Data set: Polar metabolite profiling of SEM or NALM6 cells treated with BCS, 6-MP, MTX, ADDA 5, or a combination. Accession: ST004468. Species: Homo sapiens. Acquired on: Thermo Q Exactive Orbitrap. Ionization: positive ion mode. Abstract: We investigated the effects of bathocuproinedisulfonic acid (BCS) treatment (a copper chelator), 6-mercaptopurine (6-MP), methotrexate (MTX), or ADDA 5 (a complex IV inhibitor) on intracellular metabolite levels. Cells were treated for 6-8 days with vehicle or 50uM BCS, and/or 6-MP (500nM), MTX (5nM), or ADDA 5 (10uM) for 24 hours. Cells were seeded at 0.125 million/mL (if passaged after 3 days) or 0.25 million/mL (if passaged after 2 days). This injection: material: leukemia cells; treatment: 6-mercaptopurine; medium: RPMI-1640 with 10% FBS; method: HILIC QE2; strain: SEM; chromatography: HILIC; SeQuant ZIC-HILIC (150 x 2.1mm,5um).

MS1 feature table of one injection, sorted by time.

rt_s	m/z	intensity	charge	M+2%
622	326.107	1.7e5	-	-
622	283.056	1.6e5	-	-
622	345.092	1.6e5	-	-
622	338.341	1.5e5	-	-
622	249.071	1.5e5	-	-
622	410.128	1.3e5	-	-
623	351.043	1.1e6	-	-
623	285.071	1.0e6	-	-
623	213.048	9.9e5	-	-
623	164.055	8.5e5	-	-
623	363.054	4.9e5	-	-
623	235.092	3.8e5	-	-
623	305.050	3.2e5	-	-
623	314.050	3.1e5	-	-
623	310.124	3.1e5	-	-
623	188.055	2.7e5	-	-
623	267.061	2.5e5	-	-
623	387.103	2.2e5	-	-
623	560.135	2.2e5	-	-
623	216.050	2.1e5	-	-
623	323.060	2.0e5	-	-
623	406.038	1.8e5	-	-
623	268.045	1.7e5	-	-
623	439.119	1.5e5	-	-
623	272.087	1.4e5	-	-
625	368.082	1.1e6	1	-
625	206.066	8.7e5	-	-
625	236.124	5.9e5	-	-
625	290.087	5.4e5	-	-
625	203.066	5.0e5	-	-
625	247.056	4.4e5	-	-
625	307.077	4.2e5	-	-
625	140.034	3.3e5	-	-
625	113.023	2.5e5	-	-
625	396.113	2.3e5	-	-
625	297.100	2.2e5	-	-
625	187.071	2.2e5	-	-
625	213.160	2.1e5	-	-
625	409.108	1.9e5	-	-
625	226.034	1.9e5	-	-
625	225.072	1.4e5	-	-
625	139.039	1.3e5	-	-
626	248.124	9.9e5	-	-
626	367.098	9.8e5	1	-
626	273.071	6.6e5	-	-
626	350.119	6.1e5	-	-
626	160.061	3.8e5	-	-
626	171.040	3.6e5	-	-
626	364.087	2.4e5	-	-
626	449.090	2.4e5	-	-
626	255.061	1.8e5	-	-
626	330.093	1.8e5	-	-
626	193.082	1.7e5	-	-
626	349.054	1.5e5	-	-
626	388.087	1.4e5	-	-
628	226.056	7.5e5	-	-
628	415.119	5.6e5	-	-
628	262.103	2.9e5	-	-
628	358.097	2.8e5	-	-
628	335.097	2.5e5	-	-
628	607.101	2.5e5	-	-
628	192.087	2.4e5	-	-
628	150.027	2.0e5	-	-
628	394.109	1.9e5	-	-
628	284.097	1.8e5	-	-
628	343.076	1.7e5	-	-
629	168.029	1.1e6	-	-
629	158.045	6.8e5	-	-
629	182.045	2.8e5	-	-
629	169.013	2.6e5	-	-
629	571.125	2.6e5	-	-
629	277.066	2.2e5	-	-
629	395.092	2.2e5	-	-
629	187.021	2.1e5	-	-
629	439.020	1.8e5	-	-
629	337.135	1.7e5	-	-
629	119.090	1.7e5	-	-
629	345.043	1.7e5	-	-
629	210.040	1.4e5	-	-
631	221.077	6.6e5	-	-
631	186.040	5.2e5	-	-
631	141.018	3.6e5	-	-
631	218.077	3.2e5	-	-
631	391.067	2.8e5	-	-
631	317.061	2.1e5	-	-
631	393.113	1.9e5	-	-
631	246.985	1.6e5	-	-
632	288.071	5.9e5	-	-
632	244.191	2.7e5	-	-
632	355.098	1.9e5	-	-
632	287.039	1.3e5	-	-
634	246.061	4.1e5	-	-
634	154.098	2.7e5	-	-
634	232.140	1.6e5	-	-
634	414.077	1.5e5	-	-
635	209.003	2.6e5	-	-
635	475.095	2.5e5	-	-
635	245.113	2.4e5	-	-
635	170.045	2.0e5	-	-
635	183.040	1.4e5	-	-
637	201.051	3.4e5	-	-
637	345.056	2.8e5	-	-
637	392.081	1.6e5	-	-
638	371.129	1.3e6	1	-
638	347.060	2.7e5	-	-
638	375.089	2.4e5	-	-
638	248.087	1.3e5	-	-
640	335.073	5.8e5	-	-
640	146.165	1.4e5	-	-
640	146.980	1.4e5	-	-
640	234.077	1.3e5	-	-
641	332.108	3.4e5	-	-
643	138.055	1.4e6	-	-
643	213.087	1.2e6	-	-
643	198.076	1.1e6	-	-
643	180.066	1.1e6	-	-
643	196.061	1.1e6	-	-
643	259.092	1.0e6	-	-
643	242.066	9.7e5	-	-
643	289.055	9.5e5	-	-
643	214.071	8.7e5	-	-
643	247.092	8.5e5	-	-
643	195.077	7.7e5	-	-
643	264.071	6.9e5	-	-
643	306.082	6.5e5	-	-
643	407.129	6.4e5	-	-
643	203.103	5.5e5	-	-
643	141.066	5.3e5	-	-
643	241.082	5.2e5	-	-
643	390.102	5.2e5	-	-
643	405.113	5.1e5	-	-
643	215.103	5.0e5	-	-
643	389.119	4.9e5	-	-
643	230.114	4.8e5	-	-
643	415.098	4.8e5	-	-
643	125.071	4.7e5	-	-
643	294.129	4.5e5	-	-
643	206.114	4.0e5	-	-
643	418.097	4.0e5	-	-
643	229.082	4.0e5	-	-
643	129.066	3.8e5	-	-
643	201.087	3.7e5	-	-
643	408.113	3.5e5	-	-
643	112.087	3.3e5	-	-
643	404.129	3.2e5	-	-
643	300.070	3.1e5	-	-
643	435.124	3.0e5	-	-
643	224.055	3.0e5	-	-
643	423.124	2.9e5	-	-
643	417.113	2.8e5	-	-
643	262.092	2.7e5	-	-
643	189.087	2.6e5	-	-
643	436.108	2.4e5	-	-
643	212.103	2.1e5	-	-
643	220.093	2.0e5	-	-
643	290.145	1.8e5	-	-
643	450.136	1.8e5	-	-
643	211.071	1.7e5	-	-
643	481.130	1.7e5	-	-
643	400.086	1.6e5	-	-
643	467.115	1.6e5	-	-
643	157.061	1.6e5	-	-
643	307.066	1.5e5	-	-
643	181.061	1.4e5	-	-
643	459.088	1.4e5	-	-
643	124.039	1.4e5	-	-
643	143.082	1.4e5	-	-
643	136.039	1.3e5	-	-
644	95.060	1.3e6	-	-
644	364.098	9.1e5	1	-
644	280.066	5.0e5	-	-
646	262.050	1.3e6	-	-
646	598.000	1.2e6	1	15
646	230.027	7.5e5	-	-
646	295.077	6.1e5	-	-
646	626.119	3.2e5	-	-
646	342.043	2.1e5	-	-
646	431.112	1.9e5	-	-
647	223.075	3.4e5	-	-
647	360.054	3.3e5	-	-
647	394.097	2.8e5	-	-
647	203.053	2.5e5	-	-
647	474.099	2.1e5	-	-
647	517.129	2.0e5	-	-
647	263.050	1.6e5	-	-
647	602.956	1.3e5	-	-
649	448.120	6.9e5	-	-
649	289.066	4.5e5	-	-
649	531.158	2.7e5	-	-
649	324.058	1.9e5	-	-
649	431.079	1.3e5	-	-
649	250.056	1.3e5	-	-
650	329.061	1.5e6	1	-
650	430.109	9.0e5	-	-
650	385.027	3.8e5	-	-
650	376.134	3.1e5	-	-
650	412.097	2.4e5	-	-
650	325.064	2.3e5	-	-
650	447.068	2.0e5	-	-
650	447.136	1.7e5	-	-
